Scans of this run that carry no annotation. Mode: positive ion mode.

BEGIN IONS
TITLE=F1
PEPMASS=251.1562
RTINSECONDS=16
57.0741 5
83.0497 33
84.0532 8
85.0669 29
93.0675 9
95.0139 100
96.0171 8
111.0346 8
117.0710 6
119.0841 9
119.1152 5
121.1031 13
123.0831 5
125.0573 7
130.0744 7
147.0824 26
148.0795 9
151.0785 7
167.1068 10
END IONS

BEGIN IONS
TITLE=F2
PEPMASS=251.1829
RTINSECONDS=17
69.0334 5
69.0677 4
79.0528 9
81.0370 4
81.0741 8
83.0495 15
85.0651 43
91.0540 5
93.0728 4
95.0125 100
96.0149 16
111.0458 4
111.0712 6
119.0866 9
121.1019 11
147.0773 13
147.1138 4
148.0815 8
148.1200 4
149.0892 4
151.0740 5
189.1650 4
END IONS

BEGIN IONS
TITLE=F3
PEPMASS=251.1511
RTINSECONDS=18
57.0633 5
79.0583 7
81.0664 14
82.0736 6
83.0495 34
84.0536 6
85.0660 26
91.0524 8
95.0118 100
96.0154 10
105.0690 10
119.0842 10
119.1134 7
120.0861 6
121.1034 5
129.0750 5
131.0823 6
147.0856 20
148.0830 10
151.0949 5
END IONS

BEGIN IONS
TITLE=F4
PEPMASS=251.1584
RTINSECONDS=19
57.0705 5
79.0517 7
81.0677 14
83.0502 31
85.0631 26
95.0117 100
96.0151 14
105.0704 6
119.0512 8
119.0849 5
125.0584 4
129.0676 7
147.0817 30
148.0845 10
151.0749 5
167.1074 9
171.0838 6
END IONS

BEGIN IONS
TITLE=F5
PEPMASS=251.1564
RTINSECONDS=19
79.0520 6
81.0701 11
83.0512 28
84.0656 5
85.0636 18
91.0509 4
93.0680 8
95.0125 100
96.0147 13
105.0668 11
107.0757 4
111.0581 5
119.0872 16
120.0850 7
121.1000 7
122.1052 5
123.1144 4
129.0638 5
130.0691 6
133.0890 5
145.0698 5
147.0802 22
148.0808 8
149.0987 6
167.1064 6
177.0928 4
END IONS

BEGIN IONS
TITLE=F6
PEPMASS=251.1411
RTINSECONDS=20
79.0539 5
83.0482 42
84.0526 10
85.0630 22
91.0502 6
93.0730 14
94.0723 5
95.0127 100
95.0861 6
96.0136 13
105.0675 6
109.0623 7
119.0864 8
121.0987 10
125.0641 10
130.0712 6
131.0916 6
132.0457 6
147.0790 25
148.0825 13
175.0983 5
END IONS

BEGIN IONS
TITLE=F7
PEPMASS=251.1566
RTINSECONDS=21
79.0580 5
81.0312 8
81.0689 16
83.0489 32
84.0538 5
85.0661 16
91.0566 9
93.0708 6
95.0135 100
96.0163 21
97.0202 11
107.0469 5
119.0870 6
121.1010 8
122.0979 5
147.0798 25
148.0805 10
151.0744 11
168.1221 6
END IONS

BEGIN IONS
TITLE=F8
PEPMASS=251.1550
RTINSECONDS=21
57.0700 7
77.0354 4
81.0708 4
83.0491 41
84.0576 6
85.0638 27
91.0531 4
95.0123 100
95.0851 4
96.0159 19
97.0169 5
99.0533 5
105.0680 4
119.0821 10
121.0999 14
125.0573 7
129.0717 4
135.1236 4
147.0779 20
151.0747 5
167.1093 5
175.0808 4
218.8825 5
END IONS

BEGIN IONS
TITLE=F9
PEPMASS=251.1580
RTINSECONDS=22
79.0531 4
83.0503 31
84.0521 4
85.0666 22
93.0669 5
95.0126 100
96.0159 6
96.0334 8
105.0682 7
120.0866 6
121.0991 9
125.0609 6
129.0689 8
135.0430 4
145.1116 4
147.0797 18
148.0823 5
168.1186 4
END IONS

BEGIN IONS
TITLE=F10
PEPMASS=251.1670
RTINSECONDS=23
81.0313 4
81.0688 6
83.0497 31
84.0508 7
85.0636 24
91.0542 5
93.0680 8
95.0131 100
96.0173 7
97.0618 4
105.0713 5
109.0645 6
117.0751 8
119.0854 6
121.0984 8
122.0718 5
129.0689 4
145.1255 4
147.0800 22
148.0786 14
148.1089 6
151.0711 5
165.0923 4
193.1050 4
193.1652 4
END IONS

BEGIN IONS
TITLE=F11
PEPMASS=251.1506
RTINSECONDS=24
83.0496 24
85.0648 22
91.0511 8
93.0721 5
95.0121 100
96.0150 9
107.0517 5
119.0842 7
121.1010 15
130.0723 4
147.0779 15
148.0827 7
159.1166 5
171.0784 4
END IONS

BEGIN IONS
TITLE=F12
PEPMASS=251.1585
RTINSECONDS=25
57.0684 5
79.0512 11
81.0708 8
83.0487 48
83.0901 4
84.0507 5
85.0651 27
86.9645 5
91.0554 8
92.0608 5
93.0707 6
95.0129 100
96.0232 5
97.0165 4
111.0408 6
117.0669 5
119.0818 8
125.0592 9
129.0678 5
130.0713 5
147.0811 37
148.0888 8
END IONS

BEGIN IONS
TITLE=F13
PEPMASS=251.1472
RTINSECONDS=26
57.0710 6
69.0482 7
79.0550 6
83.0489 51
85.0640 49
93.0719 10
95.0120 100
96.0146 10
97.0137 5
97.0629 6
105.0765 6
119.0851 10
120.0908 6
121.1004 11
122.1022 8
125.0600 7
129.0801 7
131.0789 5
147.0803 29
148.0849 11
149.0969 5
END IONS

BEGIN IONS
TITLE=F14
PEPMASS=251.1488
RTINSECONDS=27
67.0213 6
81.0693 7
83.0500 40
84.0514 5
85.0650 27
91.0576 9
93.0261 5
93.0720 17
95.0132 100
96.0159 15
97.0641 11
121.1006 10
125.0609 7
129.0700 5
131.0841 6
139.1160 5
147.0815 21
151.0766 10
167.1206 5
END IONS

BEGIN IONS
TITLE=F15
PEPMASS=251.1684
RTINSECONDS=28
81.0704 7
83.0490 28
84.0600 4
85.0642 30
91.0596 6
93.0686 7
95.0127 100
96.0154 13
96.0687 5
105.0687 8
107.0847 7
111.0446 5
119.0873 8
121.1019 9
125.0596 4
129.0787 5
147.0792 18
167.0999 5
168.1030 4
END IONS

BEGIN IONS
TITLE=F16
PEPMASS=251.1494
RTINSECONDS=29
79.0505 5
81.0710 5
83.0463 21
85.0664 21
91.0539 4
95.0124 100
96.0148 11
105.0703 4
119.0885 6
121.0986 8
129.0737 6
147.0783 17
148.0838 5
172.1162 5
END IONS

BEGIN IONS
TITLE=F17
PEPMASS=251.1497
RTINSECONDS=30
79.0542 10
83.0489 50
84.0543 13
85.0636 20
95.0126 100
96.0138 10
109.0772 7
119.0843 10
120.0898 5
121.1019 5
125.0641 7
129.0501 5
130.0737 5
133.0582 6
147.0821 26
148.0862 6
151.0751 5
160.1005 7
207.1838 5
249.1964 6
END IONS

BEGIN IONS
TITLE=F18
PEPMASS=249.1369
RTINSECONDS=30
57.0689 5
79.0554 3
81.0676 11
83.0486 41
84.0498 3
85.0640 8
91.0521 4
93.0721 4
95.0127 100
96.0164 3
119.0872 8
121.1012 12
129.0675 5
130.0745 4
133.0677 4
147.0790 30
151.0735 4
END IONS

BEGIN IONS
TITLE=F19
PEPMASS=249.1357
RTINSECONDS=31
79.0541 6
81.0700 7
83.0498 31
84.0496 5
85.0644 10
91.0546 3
93.0685 5
95.0133 100
96.0180 4
105.0678 7
119.0847 12
121.1050 5
129.0696 8
147.0792 27
148.0820 5
END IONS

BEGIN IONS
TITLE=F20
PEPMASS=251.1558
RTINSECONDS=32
81.0731 8
83.0535 18
85.0655 24
93.0693 10
93.1163 5
94.0739 5
95.0127 100
96.0157 13
120.0527 5
121.1020 11
125.0711 5
131.0858 4
145.1015 5
147.0804 31
148.0824 5
151.1044 5
167.1060 8
175.0755 5
END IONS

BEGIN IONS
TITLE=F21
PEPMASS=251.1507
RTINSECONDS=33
58.0756 5
81.0676 4
83.0497 28
85.0638 10
93.0690 4
95.0132 100
95.0828 3
96.0235 4
97.0608 4
111.0443 5
119.0867 6
121.0998 5
129.0713 4
134.0787 5
147.0791 23
148.0858 4
175.0610 4
END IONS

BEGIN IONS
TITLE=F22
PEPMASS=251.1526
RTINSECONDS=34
79.0553 6
83.0477 45
84.9431 4
85.0638 25
93.0725 9
95.0128 100
96.0192 6
111.0460 5
111.0855 5
117.0666 5
121.0961 18
129.0723 6
147.0782 17
147.1544 4
148.0870 9
END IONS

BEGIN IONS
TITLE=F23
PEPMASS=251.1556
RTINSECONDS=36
83.0499 22
85.0637 21
91.0552 7
93.0731 4
95.0133 100
96.0155 6
97.0603 4
105.0704 9
111.0452 4
119.0844 7
121.1002 6
125.0548 4
129.0667 8
135.1176 4
147.0817 19
148.0821 4
151.0725 5
160.0647 4
165.0953 4
END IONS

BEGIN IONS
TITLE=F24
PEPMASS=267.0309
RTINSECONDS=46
98.9752 100
99.9776 4
102.9671 4
112.9933 5
116.9853 17
122.0688 6
124.9913 23
131.0004 11
140.9806 4
149.0115 6
155.0010 10
158.9992 25
161.0139 17
167.0274 3
176.0155 5
177.0069 7
178.0087 3
179.0238 11
185.0146 3
221.0336 18
239.0374 8
END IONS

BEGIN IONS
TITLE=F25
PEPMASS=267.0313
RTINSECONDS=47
98.9745 100
116.9852 10
124.9900 16
131.0010 13
138.0507 3
138.9948 3
143.0057 7
149.0149 4
155.0027 7
158.9978 13
160.0034 4
161.0120 19
179.0217 8
185.0195 5
221.0347 32
END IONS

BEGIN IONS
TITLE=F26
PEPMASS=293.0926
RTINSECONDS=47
69.0356 4
98.9741 7
111.0194 7
119.0179 5
120.0246 13
125.0163 5
126.0231 4
129.0289 6
132.0247 5
138.0275 5
141.0316 12
147.0321 12
148.0365 6
150.0360 5
156.0351 21
161.0089 3
162.0366 8
163.0471 5
165.0394 4
171.0424 21
184.0523 8
185.0201 3
193.0532 26
202.0606 100
203.0610 6
221.0340 4
END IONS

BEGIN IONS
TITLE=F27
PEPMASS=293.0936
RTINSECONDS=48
98.9759 3
111.0188 7
120.0243 9
129.0315 6
132.0277 4
138.0250 4
141.0313 7
147.0308 7
156.0343 21
162.0358 7
165.0432 4
169.0432 4
171.0406 17
184.0475 8
193.0545 20
202.0603 100
203.0212 4
203.0611 5
221.0327 6
END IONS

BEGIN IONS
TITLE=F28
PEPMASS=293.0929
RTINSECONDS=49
110.0111 3
111.0206 7
120.0224 13
125.0146 5
129.0334 5
132.0236 6
140.0224 3
141.0317 7
143.0257 3
147.0293 10
148.0374 3
150.0354 5
156.0369 18
157.0392 4
162.0357 6
163.0433 3
171.0412 22
175.0450 4
184.0490 7
193.0543 17
202.0592 100
203.0605 4
204.0546 4
221.0360 5
239.0450 3
END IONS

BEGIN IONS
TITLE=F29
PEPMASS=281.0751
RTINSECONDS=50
98.9727 11
99.0434 5
102.0177 8
111.0202 10
117.0185 8
120.0290 12
123.0763 6
125.0176 9
132.0271 5
138.0398 6
139.0391 8
141.0292 12
141.0577 6
147.0354 9
148.0401 6
156.0340 16
157.0620 7
158.9948 8
161.0195 5
162.0345 5
171.0426 13
184.0475 12
193.0525 7
201.0805 5
202.0586 100
203.0227 5
221.0307 11
239.0422 9
END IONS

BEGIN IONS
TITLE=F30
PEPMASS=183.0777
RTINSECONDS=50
69.0332 100
70.0374 9
73.0288 10
83.0062 5
83.0465 10
84.0535 6
85.0275 24
87.0455 9
95.0520 5
99.0472 13
111.0443 6
113.0203 5
119.0528 5
123.0448 6
126.0511 5
129.0524 8
130.0782 5
END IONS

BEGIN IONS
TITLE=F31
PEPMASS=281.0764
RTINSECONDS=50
69.0363 7
93.0055 7
98.9751 13
99.0382 9
110.9447 11
111.0213 24
115.0314 9
120.0248 27
126.0195 6
129.0044 6
132.0295 6
135.0202 6
141.0294 9
147.0310 16
152.0495 7
154.0432 6
156.0369 12
157.0870 7
158.0756 6
163.0468 7
167.0348 7
171.0396 18
180.0457 7
193.0547 8
202.0606 100
221.0301 10
222.0402 10
240.0589 6
END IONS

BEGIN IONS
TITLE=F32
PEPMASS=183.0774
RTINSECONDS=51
57.0366 4
61.0258 5
69.0324 100
71.0507 4
73.0284 11
75.0421 3
81.0335 5
83.0510 21
84.0514 4
85.0275 30
87.0432 9
91.0537 12
99.0442 7
101.0065 3
104.1145 4
111.0441 6
119.0485 6
123.0477 7
129.0528 6
136.0807 6
END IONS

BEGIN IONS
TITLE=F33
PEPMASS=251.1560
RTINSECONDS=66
57.0745 8
79.0535 10
81.0689 6
83.0471 33
85.0652 49
86.0660 6
91.0555 10
95.0129 100
95.0845 6
96.0151 10
97.0650 6
119.0837 9
121.1065 11
147.0811 18
151.0733 6
167.1091 8
188.0549 6
END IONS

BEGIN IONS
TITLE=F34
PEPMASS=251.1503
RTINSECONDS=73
79.0554 11
83.0484 32
85.0645 44
91.0716 9
93.0693 6
95.0131 100
96.0158 10
99.0955 7
105.0677 11
119.0901 13
121.0974 10
122.1058 7
125.0543 7
147.0782 17
190.1379 5
END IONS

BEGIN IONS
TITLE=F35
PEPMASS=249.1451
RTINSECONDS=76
57.0741 5
79.0546 4
83.0503 28
85.0632 12
91.0513 6
93.0696 8
95.0130 100
96.0180 6
119.0860 6
121.0666 4
121.0958 10
125.0565 4
129.0674 5
147.0804 14
148.0812 4
151.0711 4
197.0912 4
END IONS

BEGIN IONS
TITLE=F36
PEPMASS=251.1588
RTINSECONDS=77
82.0700 5
83.0487 38
84.0517 5
85.0650 34
93.0694 7
95.0132 100
96.0175 13
119.0951 5
121.0983 11
129.0719 6
147.0775 13
END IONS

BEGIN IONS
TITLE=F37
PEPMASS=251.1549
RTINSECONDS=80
57.0759 6
83.0491 27
85.0644 10
91.0539 7
93.0763 7
95.0121 100
95.0402 8
111.0312 4
119.0854 5
121.1008 5
127.0566 4
147.0797 27
168.1120 4
END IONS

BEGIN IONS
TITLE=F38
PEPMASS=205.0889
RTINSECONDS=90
91.0546 7
105.0288 5
105.0682 5
106.0845 4
115.0528 19
117.0636 9
118.0644 100
119.0678 6
130.0667 16
132.0833 23
142.0671 13
143.0735 21
144.0799 27
145.0856 4
146.0603 92
147.0607 21
159.0928 22
160.0380 4
170.0636 10
188.0719 7
END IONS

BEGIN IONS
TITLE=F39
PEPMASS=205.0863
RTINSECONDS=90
91.0568 6
115.0549 12
116.0834 4
117.0641 12
118.0646 87
119.0690 8
130.0641 11
131.0837 7
132.0812 18
142.0658 12
142.1626 3
143.0706 28
144.0444 4
144.0795 41
145.0850 4
146.0612 100
147.0643 8
159.0935 9
170.0584 19
188.0729 10
END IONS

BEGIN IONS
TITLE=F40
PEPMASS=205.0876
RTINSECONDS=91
91.0557 12
105.0897 4
115.0514 9
117.0676 11
118.0652 71
119.0670 7
130.0620 14
132.0819 29
142.0651 27
143.0703 19
144.0800 58
145.0860 6
146.0604 100
147.0641 12
155.0557 3
159.0910 13
160.0891 5
170.0622 11
188.0701 12
END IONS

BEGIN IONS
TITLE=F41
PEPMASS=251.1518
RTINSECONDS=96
83.0474 25
84.0520 8
85.0644 17
91.0533 10
95.0133 100
95.0920 6
96.0157 11
97.0646 7
111.0439 6
119.0860 7
121.1007 14
125.0664 6
129.0734 6
147.0787 12
159.0746 5
167.1060 6
END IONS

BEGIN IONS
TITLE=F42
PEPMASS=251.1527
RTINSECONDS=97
57.0705 5
79.0553 6
81.0695 7
83.0490 34
84.0524 5
85.0652 26
95.0133 100
96.0206 7
105.0704 13
107.0871 6
117.0694 6
119.0872 8
121.0981 13
125.0813 9
147.0847 27
171.0798 5
END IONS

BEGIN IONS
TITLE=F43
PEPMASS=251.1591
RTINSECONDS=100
57.0665 6
79.0561 8
83.0480 31
84.0525 6
85.0634 24
91.0536 10
93.0743 11
95.0137 100
95.0767 9
96.0154 9
97.0648 7
105.0704 6
111.0418 6
119.0829 12
121.0984 10
123.1161 7
129.0665 12
132.0518 6
147.0802 39
148.0831 10
149.0952 7
192.0787 6
END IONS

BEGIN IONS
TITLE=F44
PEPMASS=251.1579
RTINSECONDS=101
78.0387 8
81.0894 7
83.0506 24
85.0637 30
91.0536 7
93.0745 7
95.0115 100
96.0196 11
121.0969 18
122.1035 7
125.0589 6
129.0711 6
147.0813 14
148.0869 11
151.0812 7
END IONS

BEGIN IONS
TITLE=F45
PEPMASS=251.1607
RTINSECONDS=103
57.0702 5
69.0683 5
79.0534 5
83.0489 23
85.0657 30
91.0512 5
95.0124 100
96.0155 7
97.0631 6
105.0679 6
107.0561 4
119.0837 11
129.0784 6
147.0799 19
149.0983 6
151.0783 5
152.0789 5
160.0580 5
END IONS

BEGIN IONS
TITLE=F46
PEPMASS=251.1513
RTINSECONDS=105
71.0486 5
79.0516 11
83.0500 21
84.0497 8
85.0650 36
95.0129 100
96.0154 11
107.0911 6
111.0427 7
119.0844 9
121.0990 11
129.0676 8
131.0915 6
132.0607 6
132.1033 7
147.0801 14
167.1022 9
167.1329 7
END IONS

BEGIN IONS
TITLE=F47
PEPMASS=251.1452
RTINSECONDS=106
57.0694 6
79.0532 11
83.0505 31
84.0517 8
85.0634 30
91.0542 5
93.0735 11
95.0139 100
96.0189 27
109.0652 12
119.0855 11
121.0993 12
123.0600 5
135.0851 9
142.1468 6
147.0785 29
148.0805 8
165.0883 5
167.0998 7
184.9840 6
END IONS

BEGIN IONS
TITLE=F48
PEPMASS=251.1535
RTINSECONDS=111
57.0686 6
81.0696 6
83.0506 31
84.0651 5
85.0655 25
91.0616 7
93.0721 8
95.0121 100
96.0169 12
97.0811 6
119.0866 7
121.0993 11
122.1204 7
125.0606 11
129.0664 5
133.0894 5
147.0799 13
149.0821 7
167.1073 10
192.0636 5
203.1284 5
END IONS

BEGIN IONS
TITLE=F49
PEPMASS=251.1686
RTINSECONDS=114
77.0374 6
83.0478 35
84.0516 6
85.0647 43
91.0514 6
93.0683 18
95.0131 100
95.0847 7
96.0188 5
105.0716 5
119.0895 5
121.1047 14
125.0847 8
128.0729 7
142.0917 8
147.0798 24
151.0749 5
END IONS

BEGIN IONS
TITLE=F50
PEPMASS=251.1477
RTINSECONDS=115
57.0693 7
79.0570 9
83.0483 26
85.0635 33
91.0541 12
95.0132 100
96.0152 7
119.0857 9
121.0969 9
145.1137 5
147.0762 18
147.1017 9
148.0782 10
166.1102 4
END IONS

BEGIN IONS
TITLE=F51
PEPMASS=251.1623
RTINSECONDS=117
57.0684 7
79.0517 9
83.0492 27
84.0655 5
85.0641 30
93.0730 10
95.0124 100
96.0183 12
97.1036 7
105.0634 5
107.0492 8
111.0451 5
119.0842 8
121.0985 12
122.1058 5
125.0590 12
128.0803 6
147.0793 19
148.0831 9
END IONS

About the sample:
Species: Eremophila conferta
Instrument: micrOTOF-Q II
Study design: Leaf extracts of 291 species and subspecies of the plant tribe Myoporeae, mainly Eremophila, were profiled by untargeted LC-MS/MS to build a molecular network of chemical diversity. Samples are grouped by phylogenetic clade, leaf traits, pollination, distribution and traditional use. Pooled QC samples are included.
Setting: eremean
Material: leaf extract
Phylogenetic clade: h10
Study: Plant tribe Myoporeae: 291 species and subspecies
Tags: Eremophila, Scrophulariaceae, Myoporeae, diterpenoid, serrulatane, viscidane
